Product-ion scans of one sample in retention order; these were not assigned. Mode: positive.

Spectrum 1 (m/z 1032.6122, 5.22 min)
(462.2664; 45)
(463.2634; 16)
(464.2808; 100)
(465.2810; 33)
(480.2780; 40)
(481.2769; 18)
(482.2899; 63)
(483.2941; 25)
(498.2867; 79)
(499.2985; 20)
(500.3048; 72)
(501.3045; 21)
(516.2974; 57)
(517.3004; 29)
(522.2838; 21)
(533.3260; 15)
(534.3201; 15)
(538.2866; 21)

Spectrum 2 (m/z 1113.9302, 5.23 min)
(357.1322; 7)
(462.2717; 15)
(463.2604; 7)
(464.2805; 100)
(465.2865; 26)
(470.2252; 11)
(480.2728; 20)
(482.2912; 11)
(483.2969; 14)
(498.2803; 10)
(500.3048; 26)
(501.3124; 11)
(504.2766; 8)
(506.2730; 10)
(522.2804; 20)
(538.2823; 12)
(544.2617; 9)
(838.9285; 7)

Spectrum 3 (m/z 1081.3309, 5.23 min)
(218.1474; 10)
(244.0921; 12)
(319.2011; 9)
(339.2580; 8)
(462.2607; 17)
(464.2824; 100)
(465.2834; 44)
(466.2748; 12)
(470.2203; 12)
(482.2869; 8)
(499.2840; 10)
(500.2993; 23)
(504.2739; 8)
(522.2875; 13)
(523.2993; 10)
(533.3252; 8)
(538.2668; 8)
(709.3459; 8)

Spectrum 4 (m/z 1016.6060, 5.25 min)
(462.2679; 21)
(463.2714; 9)
(464.2826; 100)
(465.2843; 21)
(466.2906; 5)
(480.2749; 22)
(481.2818; 9)
(482.2917; 45)
(483.2961; 19)
(498.2883; 32)
(499.2900; 9)
(500.3033; 72)
(501.3036; 18)
(502.3040; 6)
(516.3000; 15)
(517.3004; 6)
(522.2877; 30)
(1000.6093; 5)

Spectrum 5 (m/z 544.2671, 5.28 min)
(123.0594; 6)
(141.0540; 5)
(150.1436; 5)
(170.0930; 5)
(178.1321; 6)
(196.1349; 7)
(203.9761; 5)
(227.1757; 6)
(234.0219; 5)
(247.1358; 5)
(253.1924; 5)
(279.2087; 5)
(442.1876; 5)
(464.2809; 7)
(507.2175; 6)
(526.2540; 6)
(535.1985; 6)
(544.2635; 100)

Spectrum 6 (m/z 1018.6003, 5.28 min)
(464.2797; 55)
(465.2831; 18)
(466.2948; 10)
(480.2809; 15)
(482.2933; 32)
(483.2917; 10)
(498.2864; 31)
(500.3047; 100)
(501.3045; 39)
(516.2946; 39)
(517.3073; 18)
(522.2819; 53)
(523.2885; 10)
(999.6035; 35)
(1000.6082; 21)
(1001.6256; 10)
(1015.5930; 35)
(1016.6077; 16)

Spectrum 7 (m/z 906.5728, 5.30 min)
(129.1057; 6)
(214.0878; 5)
(263.1397; 9)
(263.2046; 5)
(312.1372; 6)
(464.2835; 52)
(465.2825; 24)
(466.2621; 9)
(480.2674; 9)
(482.2904; 22)
(483.3067; 6)
(500.3016; 100)
(501.3125; 15)
(502.3058; 5)
(522.2872; 6)
(533.2652; 5)
(569.2520; 5)
(598.1741; 6)

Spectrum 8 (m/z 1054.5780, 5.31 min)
(229.1599; 10)
(464.2829; 100)
(465.2799; 18)
(466.2927; 12)
(482.2814; 19)
(498.3064; 13)
(500.2968; 52)
(502.3197; 10)
(522.2859; 46)
(523.2763; 14)
(538.2705; 11)
(544.2654; 12)
(922.0161; 11)
(999.6099; 18)
(1021.5931; 28)
(1022.5796; 20)
(1037.5508; 21)
(1038.5453; 16)

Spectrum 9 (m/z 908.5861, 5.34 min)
(84.0909; 3)
(113.0718; 4)
(120.0839; 4)
(245.1313; 6)
(263.1326; 3)
(446.1898; 3)
(462.2672; 4)
(464.2799; 100)
(465.2885; 29)
(466.2858; 9)
(467.2767; 4)
(482.2930; 28)
(483.2969; 8)
(484.2999; 5)
(500.3038; 24)
(501.3021; 10)
(538.2441; 3)
(544.2618; 10)

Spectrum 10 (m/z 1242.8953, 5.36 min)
(355.2612; 4)
(373.2712; 12)
(374.2743; 3)
(391.2832; 2)
(426.3191; 79)
(427.3230; 19)
(428.3250; 3)
(799.5708; 4)
(817.5802; 100)
(818.5838; 53)
(819.5879; 14)
(820.5907; 2)
(834.6063; 49)
(835.6100; 26)
(836.6115; 7)
(839.5618; 6)

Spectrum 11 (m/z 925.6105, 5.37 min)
(120.0835; 10)
(355.2605; 12)
(373.2740; 11)
(462.2641; 100)
(463.2586; 30)
(464.2833; 68)
(466.2730; 16)
(480.2744; 62)
(481.2672; 16)
(482.2908; 42)
(498.2896; 31)
(499.2884; 17)
(500.2994; 44)
(516.2967; 31)
(517.3013; 16)
(522.2845; 13)
(922.0116; 70)
(923.0187; 26)

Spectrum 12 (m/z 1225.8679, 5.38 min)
(355.2611; 10)
(356.2641; 2)
(373.2711; 41)
(374.2748; 11)
(391.2819; 6)
(781.5591; 3)
(799.5682; 12)
(800.5723; 6)
(817.5796; 100)
(818.5828; 52)
(819.5858; 14)
(820.5893; 2)

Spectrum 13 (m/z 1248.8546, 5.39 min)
(373.2699; 9)
(374.2740; 6)
(426.3187; 43)
(427.3223; 31)
(428.3249; 13)
(431.2744; 42)
(432.2791; 11)
(817.5803; 16)
(818.5848; 39)
(819.5878; 32)
(820.5922; 12)
(834.6068; 5)
(835.6111; 18)
(836.6100; 16)
(837.6114; 6)
(839.5634; 100)
(840.5649; 55)
(841.5715; 16)

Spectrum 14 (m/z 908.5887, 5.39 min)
(373.2698; 5)
(464.2794; 100)
(465.2829; 28)
(466.2828; 9)
(480.2777; 3)
(482.2908; 35)
(483.2955; 12)
(484.2949; 2)
(498.2852; 3)
(498.3373; 4)
(500.3015; 31)
(501.3048; 8)
(502.3011; 2)

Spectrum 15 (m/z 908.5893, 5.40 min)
(355.2627; 2)
(462.2682; 3)
(464.2814; 100)
(465.2841; 28)
(466.2825; 7)
(467.2870; 3)
(480.2748; 5)
(482.2900; 34)
(483.2935; 9)
(484.2896; 4)
(498.2874; 2)
(500.3027; 20)
(501.3037; 8)
(502.3014; 4)

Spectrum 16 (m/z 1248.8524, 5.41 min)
(373.2718; 11)
(374.2782; 5)
(426.3217; 40)
(427.3219; 40)
(428.3240; 13)
(431.2745; 53)
(432.2801; 13)
(817.5840; 15)
(818.5850; 35)
(819.5871; 34)
(820.5922; 9)
(834.6074; 5)
(835.6085; 15)
(836.6120; 17)
(837.6159; 5)
(839.5659; 100)
(840.5669; 49)
(841.5721; 17)

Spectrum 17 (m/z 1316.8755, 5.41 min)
(373.2848; 5)
(464.2807; 18)
(465.2785; 7)
(480.2876; 4)
(482.2865; 28)
(483.2906; 6)
(484.2975; 6)
(498.2928; 9)
(498.3427; 4)
(500.3037; 100)
(501.3043; 33)
(502.3013; 11)
(817.5731; 10)
(818.5942; 9)
(907.5632; 4)
(908.5902; 54)
(909.5948; 26)
(910.5879; 8)

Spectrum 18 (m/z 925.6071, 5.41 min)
(373.2742; 11)
(462.2649; 49)
(463.2677; 20)
(464.2822; 100)
(465.2861; 31)
(480.2774; 28)
(481.2740; 10)
(482.2897; 63)
(483.2921; 16)
(498.2831; 17)
(500.3031; 60)
(501.3042; 17)
(516.2959; 14)
(517.3257; 15)
(520.2686; 10)
(522.2822; 19)
(922.0112; 89)
(923.0174; 30)

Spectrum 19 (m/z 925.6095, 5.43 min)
(355.2629; 12)
(462.2638; 31)
(463.2651; 19)
(464.2790; 98)
(465.2876; 23)
(466.2855; 12)
(480.2744; 39)
(481.2738; 12)
(482.2890; 66)
(483.2867; 20)
(498.2844; 26)
(500.3045; 57)
(501.3080; 20)
(516.2935; 14)
(517.3262; 18)
(522.2915; 18)
(922.0084; 100)
(923.0125; 35)

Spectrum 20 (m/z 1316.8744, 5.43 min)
(464.2774; 20)
(465.2818; 8)
(480.2775; 3)
(482.2912; 30)
(483.2918; 12)
(484.2901; 5)
(498.2917; 11)
(498.3479; 4)
(499.3412; 4)
(500.3015; 100)
(501.3064; 32)
(502.2980; 10)
(817.5901; 4)
(906.5825; 5)
(907.5816; 4)
(908.5922; 71)
(909.5889; 18)
(910.5935; 6)

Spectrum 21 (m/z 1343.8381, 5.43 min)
(217.1253; 3)
(366.1281; 3)
(373.2784; 2)
(431.2776; 4)
(522.2868; 11)
(523.2860; 7)
(524.2684; 3)
(525.2925; 3)
(528.3807; 3)
(817.5751; 3)
(839.5630; 100)
(840.5679; 47)
(841.5682; 14)
(930.5840; 6)
(931.5977; 7)
(932.5725; 5)
(1153.4749; 2)
(1220.2324; 3)

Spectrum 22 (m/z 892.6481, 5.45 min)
(174.0928; 6)
(355.2594; 12)
(356.2691; 11)
(373.2695; 34)
(413.3038; 42)
(414.3036; 15)
(426.3132; 12)
(431.2774; 26)
(431.3157; 69)
(432.2767; 6)
(432.3209; 23)
(464.2801; 15)
(465.2798; 11)
(482.3386; 11)
(484.3621; 100)
(485.3604; 30)
(489.2339; 6)
(489.3238; 10)

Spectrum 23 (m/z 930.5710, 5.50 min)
(106.0517; 5)
(120.0823; 5)
(322.1560; 4)
(397.2712; 8)
(464.2841; 13)
(465.2777; 18)
(482.2877; 9)
(483.2950; 10)
(486.2525; 9)
(500.3163; 5)
(501.3057; 11)
(504.2661; 20)
(505.2739; 8)
(520.2721; 5)
(522.2847; 100)
(523.2841; 27)
(524.2856; 14)
(544.2759; 6)

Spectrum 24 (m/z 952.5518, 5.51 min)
(120.0838; 11)
(136.0797; 9)
(214.1713; 6)
(216.1010; 6)
(373.2760; 8)
(464.2797; 10)
(465.2958; 9)
(482.2907; 6)
(483.2964; 7)
(522.2958; 11)
(523.2952; 9)
(540.3895; 9)
(541.2745; 15)
(542.3903; 7)
(544.2690; 100)
(545.2214; 7)
(545.2748; 31)
(546.2731; 9)

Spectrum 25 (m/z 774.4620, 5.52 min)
(101.0762; 9)
(129.1017; 15)
(155.0865; 6)
(169.1361; 8)
(173.1298; 7)
(187.1334; 9)
(216.0964; 5)
(234.1383; 6)
(240.1423; 11)
(278.2275; 5)
(286.2057; 7)
(299.1404; 6)
(309.2452; 6)
(367.2460; 100)
(368.2451; 29)
(544.2643; 8)
(693.9805; 7)
(774.4621; 18)

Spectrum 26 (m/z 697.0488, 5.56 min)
(86.1014; 19)
(143.0820; 13)
(197.1258; 13)
(215.1402; 18)
(242.1501; 76)
(243.1396; 25)
(246.1566; 20)
(314.1722; 12)
(355.2274; 20)
(431.2319; 12)
(484.2729; 24)
(488.2585; 100)
(489.2539; 20)
(559.2927; 91)
(560.2952; 20)
(647.3359; 15)
(672.3736; 39)
(673.3815; 14)

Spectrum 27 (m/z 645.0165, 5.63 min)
(155.1062; 5)
(162.0989; 5)
(274.1062; 5)
(319.2284; 4)
(357.1936; 7)
(359.1567; 5)
(372.3295; 4)
(397.3108; 15)
(415.3177; 100)
(416.3274; 25)
(417.3360; 7)
(433.3237; 14)
(434.3336; 11)
(451.3457; 7)
(469.2446; 6)
(473.3204; 5)
(522.2785; 5)
(554.2440; 10)

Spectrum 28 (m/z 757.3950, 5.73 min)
(121.0883; 7)
(129.1151; 6)
(135.0034; 6)
(183.1497; 18)
(184.0733; 31)
(207.0860; 6)
(262.1017; 7)
(282.1022; 7)
(297.1898; 7)
(299.1356; 100)
(300.1323; 6)
(335.2240; 10)
(339.1570; 7)
(475.1660; 28)
(583.2612; 16)
(613.4383; 9)
(656.3515; 9)
(757.3925; 48)

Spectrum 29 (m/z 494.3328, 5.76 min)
(84.0877; 7)
(93.0479; 6)
(95.0640; 5)
(110.0752; 57)
(120.0842; 7)
(121.1005; 9)
(125.0034; 6)
(156.0783; 100)
(157.0805; 15)
(185.1393; 5)
(188.1552; 5)
(191.1416; 6)
(205.1084; 10)
(227.1127; 14)
(227.1773; 5)
(240.2301; 7)
(373.9969; 5)
(447.2386; 6)

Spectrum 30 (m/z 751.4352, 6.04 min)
(84.0888; 5)
(119.0925; 7)
(120.0890; 5)
(121.1119; 5)
(122.0772; 5)
(136.0833; 5)
(149.0853; 5)
(181.1153; 8)
(184.0755; 20)
(189.1182; 5)
(267.0993; 5)
(337.1559; 8)
(367.2244; 5)
(431.2178; 7)
(437.1921; 100)
(438.1917; 38)
(540.2900; 5)
(586.1429; 5)

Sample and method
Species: Mus musculus
Acquired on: maXis 4G
Study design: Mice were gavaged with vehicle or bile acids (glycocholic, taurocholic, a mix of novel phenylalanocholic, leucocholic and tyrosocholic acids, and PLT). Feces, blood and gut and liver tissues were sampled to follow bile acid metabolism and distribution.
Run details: extract: methanol-water (7:3); treatment: glycocholic acid gavage; material: duodenum
Dataset: Bile acids gavage experiment
